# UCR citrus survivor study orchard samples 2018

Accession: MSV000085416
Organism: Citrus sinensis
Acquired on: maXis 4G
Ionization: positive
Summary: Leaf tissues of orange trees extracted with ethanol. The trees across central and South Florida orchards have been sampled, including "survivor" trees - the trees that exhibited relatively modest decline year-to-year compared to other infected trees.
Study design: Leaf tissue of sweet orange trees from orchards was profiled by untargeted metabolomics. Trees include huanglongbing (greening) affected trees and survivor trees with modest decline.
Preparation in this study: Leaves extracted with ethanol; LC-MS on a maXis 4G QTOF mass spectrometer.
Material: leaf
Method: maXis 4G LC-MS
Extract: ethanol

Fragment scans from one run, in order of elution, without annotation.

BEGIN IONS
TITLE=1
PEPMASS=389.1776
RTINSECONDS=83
85.028 2
117.035 4
124.039 2
124.075 3
127.039 4
133.100 2
135.118 2
140.070 2
142.089 3
144.081 4
145.028 32
146.030 2
147.120 2
149.062 3
149.097 2
161.107 3
163.039 2
177.054 100
178.059 7
183.068 2
189.040 2
191.142 3
207.064 4
207.139 3
209.156 4
227.162 2
228.125 3
230.083 3
249.075 3
268.079 2
303.103 7
327.158 3
343.136 3
387.077 2
387.127 26
389.178 83
END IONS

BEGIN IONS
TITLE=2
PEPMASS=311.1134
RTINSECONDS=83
84.081 14
91.053 42
97.025 23
105.033 100
123.045 14
127.040 12
133.103 17
137.080 12
143.010 16
145.063 28
147.047 51
149.059 16
149.087 12
150.055 12
151.089 12
152.070 12
162.066 13
163.073 13
177.053 38
183.034 13
189.103 11
191.075 43
203.068 20
205.090 14
215.072 16
220.143 17
229.048 12
229.086 40
233.083 12
257.078 43
263.100 14
276.087 12
293.106 18
293.146 12
309.152 36
311.118 91
END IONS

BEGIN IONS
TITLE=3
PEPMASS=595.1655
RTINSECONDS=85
105.034 21
177.019 14
177.056 43
178.058 17
295.060 53
297.073 20
307.060 36
321.075 29
325.069 100
326.070 16
326.136 18
336.092 14
337.068 76
349.069 30
349.142 23
351.085 30
355.081 26
365.102 17
379.081 54
391.080 36
403.082 20
409.093 18
417.100 15
421.096 28
427.101 35
439.097 19
457.114 91
475.121 25
481.109 16
499.126 14
511.120 15
541.132 17
559.140 33
577.152 79
578.159 21
595.173 69
END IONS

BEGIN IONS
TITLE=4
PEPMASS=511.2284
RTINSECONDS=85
81.035 3
97.026 3
121.100 3
127.036 3
130.161 3
144.083 5
145.049 7
149.074 4
160.075 12
166.085 4
174.112 3
177.055 9
179.107 4
207.062 3
217.049 4
229.084 6
251.068 48
252.069 12
253.075 3
265.146 4
267.094 4
269.077 12
281.078 100
282.082 16
285.127 3
295.120 3
299.089 19
300.090 6
353.086 5
363.173 5
450.133 6
454.153 3
492.196 4
508.201 4
509.221 9
511.229 49
END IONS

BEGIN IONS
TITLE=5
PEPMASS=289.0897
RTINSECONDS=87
98.978 4
105.034 5
112.087 9
116.069 4
117.069 4
127.038 4
134.057 5
144.079 17
159.071 5
162.089 4
172.076 16
175.040 7
177.054 15
178.062 4
186.111 4
190.085 6
198.088 4
200.070 20
201.075 4
202.087 59
203.092 12
216.100 8
229.085 31
230.063 5
230.118 100
231.118 10
232.094 4
236.093 15
243.049 5
244.134 9
251.070 16
260.128 6
271.115 5
272.130 31
273.134 5
289.090 47
END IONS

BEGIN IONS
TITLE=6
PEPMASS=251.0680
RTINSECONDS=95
85.028 5
86.097 10
88.038 6
91.054 10
93.070 8
98.977 10
105.020 11
105.027 12
117.069 5
125.038 7
125.100 9
129.017 6
129.105 6
131.049 8
132.959 5
134.044 6
135.065 7
135.084 5
144.024 6
145.029 7
149.064 5
151.043 8
160.075 7
167.082 6
175.113 5
175.155 6
187.108 9
189.080 11
192.055 7
197.057 6
205.078 5
207.074 5
216.072 6
217.067 8
232.098 14
251.069 100
END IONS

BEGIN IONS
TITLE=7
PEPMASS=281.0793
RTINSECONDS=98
79.054 7
85.028 9
88.027 7
95.085 7
102.091 7
105.035 7
105.088 10
109.066 7
111.116 7
112.072 7
116.069 7
117.071 15
129.104 7
136.074 6
137.028 7
137.043 8
151.010 7
153.098 11
158.072 6
168.067 7
177.007 7
179.108 7
200.043 8
209.117 6
221.063 7
228.161 7
234.089 7
234.154 11
235.166 6
236.076 10
244.083 8
251.087 7
262.109 7
267.093 9
273.102 7
281.082 100
END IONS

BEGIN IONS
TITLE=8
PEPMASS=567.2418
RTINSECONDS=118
127.040 5
163.151 3
175.038 5
177.056 3
207.067 7
229.085 5
230.093 8
231.080 3
232.110 3
242.094 3
257.107 3
258.112 3
259.119 53
260.121 4
276.127 4
277.132 10
284.116 18
285.111 5
301.145 3
302.123 6
303.129 4
307.122 5
319.139 5
327.159 3
379.160 6
421.175 8
439.182 19
446.166 3
463.192 9
464.201 3
481.206 69
482.209 17
483.208 5
564.267 4
565.153 5
567.242 100
END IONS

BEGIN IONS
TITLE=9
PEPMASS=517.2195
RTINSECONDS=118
109.030 4
121.065 15
145.028 5
147.044 20
149.024 4
152.041 3
152.106 8
160.074 6
163.038 6
166.052 3
175.039 32
175.119 3
177.054 13
178.060 4
179.069 6
189.052 3
205.131 3
207.066 100
208.071 4
209.151 4
219.105 3
219.169 3
224.111 3
243.100 8
251.169 3
252.090 3
259.096 36
260.098 3
296.134 3
310.107 3
351.107 6
353.157 4
369.124 9
514.214 6
515.206 17
517.220 38
END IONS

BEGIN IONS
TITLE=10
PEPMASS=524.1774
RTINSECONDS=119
121.065 2
127.040 2
144.045 1
147.043 2
148.047 2
152.111 2
158.058 2
169.045 1
175.038 5
176.071 1
177.056 3
185.098 1
188.069 2
202.049 9
203.053 1
204.066 100
205.070 13
207.065 13
208.068 4
218.081 2
219.099 2
230.118 6
231.116 2
258.113 8
259.119 2
265.085 5
266.086 2
267.100 3
276.122 2
281.079 3
343.121 1
351.110 1
369.115 1
521.227 6
522.224 3
524.179 31
END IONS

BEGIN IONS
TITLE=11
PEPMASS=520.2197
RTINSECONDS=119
81.036 3
109.027 3
119.049 4
121.065 14
127.036 4
130.064 2
133.100 4
147.046 4
152.108 18
175.038 28
176.038 3
177.053 7
188.069 3
193.050 2
202.050 11
204.066 100
205.072 9
207.066 68
208.069 12
225.149 4
230.118 8
243.104 7
245.095 2
258.111 11
259.097 22
260.100 4
265.083 7
276.123 2
281.079 4
351.113 6
352.113 3
357.152 3
369.118 6
517.225 9
518.221 7
520.220 52
END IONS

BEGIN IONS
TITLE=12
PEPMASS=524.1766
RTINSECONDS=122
121.065 1
121.101 1
147.044 1
152.107 2
153.110 1
158.059 1
161.131 2
174.054 1
175.039 4
176.041 2
186.054 1
187.025 1
188.039 1
188.071 5
202.050 11
204.065 100
205.070 13
206.073 1
207.066 13
208.071 4
209.156 1
218.081 3
226.083 1
230.119 9
231.122 1
258.113 7
265.083 4
267.097 2
276.125 3
277.127 1
281.076 2
369.122 1
521.223 5
522.226 2
522.278 1
524.175 39
END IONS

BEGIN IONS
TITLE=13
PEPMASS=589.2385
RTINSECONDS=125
119.049 3
127.044 1
133.052 1
133.066 1
145.027 2
147.045 5
148.041 2
148.074 2
150.054 2
170.071 1
175.038 18
176.041 4
176.070 17
177.056 5
188.074 1
202.085 3
203.093 1
207.065 47
208.069 7
220.099 1
221.078 1
221.128 15
222.131 2
243.094 1
299.055 1
326.137 2
327.155 2
329.063 3
345.240 2
349.140 2
351.107 2
369.121 2
574.194 1
587.223 2
587.261 5
589.238 100
END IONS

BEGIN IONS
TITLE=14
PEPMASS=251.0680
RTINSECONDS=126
79.054 23
81.071 30
93.072 12
97.027 19
98.974 35
106.041 14
107.037 11
109.025 16
114.090 12
118.074 14
121.104 24
126.049 12
128.048 11
136.084 16
147.079 12
152.986 11
165.058 12
189.097 14
190.982 13
195.034 27
201.013 20
201.167 15
208.098 11
219.018 15
219.085 11
220.062 16
221.020 13
224.059 14
229.089 11
233.080 11
235.167 22
237.023 11
243.084 11
249.033 15
249.098 13
251.068 100
END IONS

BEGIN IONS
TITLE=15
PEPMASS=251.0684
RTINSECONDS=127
79.053 9
82.037 9
87.046 10
88.013 9
91.055 18
95.045 9
95.088 9
97.064 8
98.977 8
107.085 8
121.069 9
128.050 8
132.047 11
141.092 10
146.084 9
147.027 10
151.080 8
155.065 13
158.070 8
158.993 8
163.111 19
171.077 16
173.094 16
180.074 9
182.998 22
185.067 9
187.099 11
193.114 8
195.076 15
203.022 9
221.044 8
231.017 10
233.142 9
234.116 9
248.050 9
251.070 100
END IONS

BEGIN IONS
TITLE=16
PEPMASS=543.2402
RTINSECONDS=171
85.030 2
119.049 3
121.064 4
121.098 2
147.045 11
152.108 3
177.056 6
207.068 8
229.085 3
239.195 3
275.167 3
277.177 9
278.182 5
289.052 2
293.175 3
295.185 4
298.147 14
307.272 3
343.288 3
350.161 2
369.115 4
400.165 4
438.171 2
455.225 3
456.229 2
457.246 9
497.229 13
498.235 4
499.253 29
500.263 6
501.269 3
540.214 4
540.298 2
541.224 60
541.304 4
543.241 100
END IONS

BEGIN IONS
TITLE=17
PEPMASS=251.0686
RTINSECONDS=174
91.054 100
99.047 100
104.886 33
121.032 87
121.093 78
128.045 98
134.012 42
135.046 62
135.123 98
143.000 89
147.042 62
151.111 69
160.120 62
161.093 71
169.077 78
185.012 56
187.112 71
194.051 60
195.069 71
197.094 58
201.091 47
201.162 58
215.103 62
217.156 47
233.117 29
236.027 53
END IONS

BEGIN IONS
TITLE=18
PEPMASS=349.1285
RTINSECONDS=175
83.047 4
96.052 7
108.090 4
115.072 5
122.059 17
126.999 9
136.076 21
147.045 8
157.082 5
161.137 4
164.071 66
165.078 9
175.037 21
182.080 57
183.086 11
196.072 4
207.062 8
207.083 4
212.112 5
225.124 4
245.114 39
246.084 5
247.125 4
258.169 5
273.040 4
273.129 5
283.168 5
289.039 4
291.086 5
311.157 5
312.264 4
315.075 5
328.083 4
331.146 7
347.251 6
349.133 100
END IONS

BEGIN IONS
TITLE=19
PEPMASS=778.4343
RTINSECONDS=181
116.072 3
119.086 5
127.040 5
145.071 3
147.044 7
149.062 3
159.094 3
162.057 4
163.038 3
163.108 3
166.120 3
175.038 7
177.056 5
185.107 4
207.068 19
208.069 4
209.081 3
212.139 5
234.117 3
237.130 3
244.110 5
265.154 4
298.166 3
306.193 3
311.104 3
334.187 5
339.069 3
339.118 3
480.229 4
563.314 3
679.348 3
733.421 4
750.431 7
761.404 4
775.319 4
778.437 100
END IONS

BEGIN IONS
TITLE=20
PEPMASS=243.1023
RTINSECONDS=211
83.047 3
101.058 3
115.053 14
128.064 3
129.072 4
131.050 34
131.158 3
132.054 7
133.063 6
143.047 4
145.065 9
147.046 3
155.085 5
159.046 11
161.055 3
165.070 4
171.082 6
172.092 5
173.059 7
175.042 14
177.055 4
187.041 20
187.076 4
189.055 100
189.110 3
190.059 4
197.061 5
201.055 16
202.058 8
203.075 6
204.076 4
211.075 5
212.083 3
213.054 11
215.074 3
243.104 75
END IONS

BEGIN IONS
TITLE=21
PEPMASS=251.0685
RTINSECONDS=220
97.028 15
109.100 8
120.042 8
121.101 8
124.956 7
135.116 20
166.043 10
169.111 8
177.090 11
181.020 10
191.073 8
193.880 5
195.066 7
205.122 6
215.110 8
215.146 10
217.084 7
218.077 17
233.151 8
251.069 100
END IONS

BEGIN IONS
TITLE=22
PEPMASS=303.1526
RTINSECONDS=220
97.066 1
167.010 1
169.106 1
172.073 1
181.053 1
193.130 1
195.124 1
205.081 1
206.132 1
214.104 1
217.088 1
219.126 1
221.105 1
222.078 1
224.102 1
225.080 1
236.071 1
242.125 1
244.117 1
245.078 1
249.089 1
249.124 1
250.112 1
256.110 2
259.097 1
265.107 4
271.108 1
274.157 1
283.108 1
285.141 1
286.107 1
287.124 1
288.145 4
289.059 1
294.145 13
303.153 100
END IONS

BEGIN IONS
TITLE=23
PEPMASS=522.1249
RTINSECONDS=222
203.058 1
228.065 1
230.045 2
231.053 9
232.058 1
259.047 3
274.072 100
275.075 18
276.076 2
478.132 2
522.125 46
END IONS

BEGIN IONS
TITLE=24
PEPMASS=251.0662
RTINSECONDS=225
79.054 7
83.012 15
85.028 4
101.021 4
104.926 4
105.034 100
105.071 7
105.106 4
106.072 5
107.049 3
107.074 5
109.100 5
110.976 5
111.009 11
119.023 4
121.067 4
123.043 5
129.015 8
131.089 4
146.062 6
147.077 4
161.994 4
163.110 4
166.000 5
191.099 4
192.119 5
195.075 5
196.066 4
197.015 17
203.149 4
215.026 11
221.012 12
230.980 6
240.027 5
248.991 4
251.068 38
END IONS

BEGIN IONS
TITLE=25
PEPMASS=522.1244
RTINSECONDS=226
95.086 2
107.085 2
119.084 2
143.073 2
163.112 2
163.145 2
175.146 3
177.163 2
189.058 2
203.105 2
230.045 2
231.051 6
245.116 2
259.047 4
259.096 2
265.083 11
266.085 4
267.102 2
274.072 100
275.075 16
275.158 2
281.081 3
289.050 4
305.245 4
307.262 4
311.138 5
325.274 2
375.155 2
437.221 3
441.263 2
459.272 2
479.223 10
481.236 3
501.284 3
507.231 2
522.124 45
END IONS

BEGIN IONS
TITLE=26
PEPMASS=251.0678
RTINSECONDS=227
77.039 7
81.072 9
100.048 6
105.035 5
109.066 5
115.051 8
122.085 3
123.047 10
124.013 6
139.113 5
144.026 5
145.100 6
155.085 2
157.070 5
163.113 22
176.996 6
177.128 5
183.116 6
187.113 7
191.110 11
194.038 7
195.064 11
197.012 4
205.160 6
206.080 7
209.988 9
215.112 9
221.093 4
233.119 8
251.068 100
END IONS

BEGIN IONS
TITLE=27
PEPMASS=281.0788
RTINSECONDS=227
82.041 15
95.087 14
101.058 13
109.028 10
120.081 15
145.103 13
151.045 15
168.077 13
189.092 12
211.111 10
212.108 13
249.099 11
257.105 11
263.123 13
263.237 10
281.079 100
END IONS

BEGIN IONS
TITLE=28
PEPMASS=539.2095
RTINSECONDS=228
85.028 2
121.099 2
129.068 2
147.050 2
177.095 3
189.128 2
247.135 3
281.078 19
282.079 2
288.088 6
288.124 2
293.212 3
300.037 2
313.183 3
328.028 4
333.131 3
356.023 6
374.035 4
376.028 3
391.173 3
393.150 11
394.162 3
409.184 4
410.184 2
435.165 6
436.166 3
453.172 100
454.173 16
455.182 4
477.292 3
478.291 2
537.077 2
537.113 4
537.226 4
537.282 2
539.211 100
END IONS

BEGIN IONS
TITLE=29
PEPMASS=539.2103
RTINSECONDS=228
105.022 1
131.087 1
143.070 2
145.099 2
147.117 2
173.096 2
175.039 1
189.129 2
201.128 1
205.114 1
273.116 2
275.203 3
281.079 17
282.084 4
288.087 3
293.215 4
299.088 3
355.227 2
356.020 3
357.025 2
374.035 6
391.172 3
393.152 5
394.158 1
409.184 1
417.264 2
435.164 5
453.174 59
454.180 10
455.180 3
477.287 2
478.280 2
536.088 4
537.232 3
537.278 2
539.211 100
END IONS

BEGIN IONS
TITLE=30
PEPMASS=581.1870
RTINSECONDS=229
107.087 3
109.100 5
119.084 3
121.102 3
157.099 3
171.118 5
177.058 4
183.028 6
186.054 3
194.046 7
201.162 3
207.065 10
211.024 6
219.178 3
228.105 4
246.113 16
264.122 3
299.168 3
301.066 3
311.160 3
343.082 3
349.141 5
350.147 4
359.038 5
371.077 6
389.087 71
390.090 16
404.111 15
405.117 4
419.134 100
420.135 28
421.137 5
459.269 5
578.230 3
579.310 3
581.192 65
END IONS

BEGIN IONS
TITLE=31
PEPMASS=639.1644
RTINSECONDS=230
107.088 5
119.049 8
133.104 5
145.049 5
147.044 9
151.113 5
152.072 12
161.132 5
167.102 5
175.039 32
177.055 16
206.064 36
207.066 100
208.068 12
233.154 5
237.185 13
272.087 5
283.060 9
313.071 24
314.076 6
318.038 5
319.148 5
328.150 8
333.061 14
357.245 5
361.057 20
369.118 12
391.104 67
392.104 17
393.110 7
393.228 15
396.110 9
621.176 5
636.249 20
637.304 8
639.172 21
END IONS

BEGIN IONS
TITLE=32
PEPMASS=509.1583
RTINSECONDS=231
121.100 8
123.117 5
165.092 55
166.101 9
177.056 15
185.040 4
185.127 5
190.132 5
205.190 10
206.084 4
207.067 8
225.114 4
229.080 6
240.154 5
251.069 85
252.070 12
265.088 15
266.088 11
267.099 5
269.077 12
270.077 7
279.117 5
280.097 6
281.079 100
282.080 19
289.056 14
291.223 5
291.269 9
299.090 22
309.277 16
426.668 6
469.222 7
473.333 5
489.315 8
491.328 6
507.218 23
END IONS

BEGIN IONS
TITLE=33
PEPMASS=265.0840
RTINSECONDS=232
98.975 13
107.051 12
134.062 16
135.083 15
169.080 13
172.061 11
177.033 13
190.062 9
192.094 14
195.060 11
196.061 16
205.189 10
218.080 14
219.104 6
229.083 19
244.997 12
248.075 5
265.080 100
END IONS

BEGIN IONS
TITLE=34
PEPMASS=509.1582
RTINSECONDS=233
81.075 3
107.085 3
119.084 3
129.053 3
158.105 3
165.091 79
166.096 9
167.093 4
173.098 3
178.052 9
201.129 3
203.057 3
205.128 3
207.072 4
229.090 3
244.103 3
251.067 40
252.076 7
265.085 17
266.085 5
269.079 9
279.119 4
281.080 100
282.082 11
289.052 7
293.290 4
299.089 23
300.089 6
337.230 5
417.142 3
443.205 3
443.312 4
489.324 3
506.201 4
507.141 11
507.228 16
END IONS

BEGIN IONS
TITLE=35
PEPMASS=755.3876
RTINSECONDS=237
109.029 1
109.102 1
123.116 2
125.097 1
127.039 2
137.096 4
141.089 1
145.058 1
147.119 1
149.131 1
151.076 2
159.117 2
165.091 100
166.094 12
167.093 1
169.085 1
177.091 1
187.094 3
203.108 2
205.124 4
207.064 4
231.050 1
267.197 1
326.141 1
337.240 6
338.246 2
443.321 4
444.312 1
471.314 3
489.321 20
490.326 11
491.328 2
505.324 1
507.334 7
508.336 3
738.307 1
END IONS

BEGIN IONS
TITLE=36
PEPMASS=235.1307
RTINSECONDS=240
81.070 2
83.008 8
88.018 3
91.051 2
95.082 3
107.087 2
116.975 3
135.111 2
136.077 2
136.120 2
138.100 3
175.038 2
175.109 60
176.114 7
177.084 1
189.133 3
193.104 2
219.004 2
235.132 100
END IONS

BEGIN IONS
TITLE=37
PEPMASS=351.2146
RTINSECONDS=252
93.070 3
123.044 2
123.114 3
148.928 3
153.021 3
158.996 3
159.116 3
163.111 2
165.048 2
173.131 2
178.074 2
189.088 2
191.152 4
215.998 4
217.055 3
225.165 2
235.132 3
236.129 2
251.096 3
251.159 3
259.318 3
271.225 4
279.123 2
283.078 3
290.180 4
290.211 3
312.108 2
314.176 3
317.074 4
322.102 2
340.669 3
349.064 3
349.143 53
349.233 3
349.262 3
351.215 100
END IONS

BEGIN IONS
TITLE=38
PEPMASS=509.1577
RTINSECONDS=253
83.087 3
85.028 6
115.078 3
123.113 3
129.090 3
131.069 3
157.159 3
175.043 4
177.049 3
183.105 4
203.108 3
224.098 3
227.139 3
245.110 3
251.068 51
252.070 10
257.193 3
258.311 3
259.096 4
265.085 16
267.099 3
269.077 14
281.079 100
282.081 23
283.092 3
285.173 3
294.932 6
299.087 20
300.091 10
309.277 3
333.067 3
354.142 3
489.224 3
506.147 4
507.211 17
507.305 4
END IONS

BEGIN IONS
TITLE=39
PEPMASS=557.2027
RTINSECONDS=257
81.069 6
83.086 5
85.027 5
96.018 6
119.086 6
121.102 6
145.049 8
157.048 5
185.040 6
189.165 7
197.082 5
201.038 59
202.058 5
211.079 5
229.084 7
273.063 5
283.081 5
295.110 10
297.105 5
301.121 7
307.236 6
313.120 19
327.092 5
327.162 24
328.159 9
330.168 5
331.219 7
355.165 5
356.170 10
364.224 5
394.162 5
451.185 5
471.188 6
555.190 8
555.275 8
557.201 100
END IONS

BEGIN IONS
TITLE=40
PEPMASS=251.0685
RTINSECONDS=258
88.073 3
97.030 3
120.047 5
138.048 4
141.088 3
157.104 4
175.035 4
207.068 12
220.022 4
230.092 6
233.114 3
233.154 6
236.794 4
251.067 100
END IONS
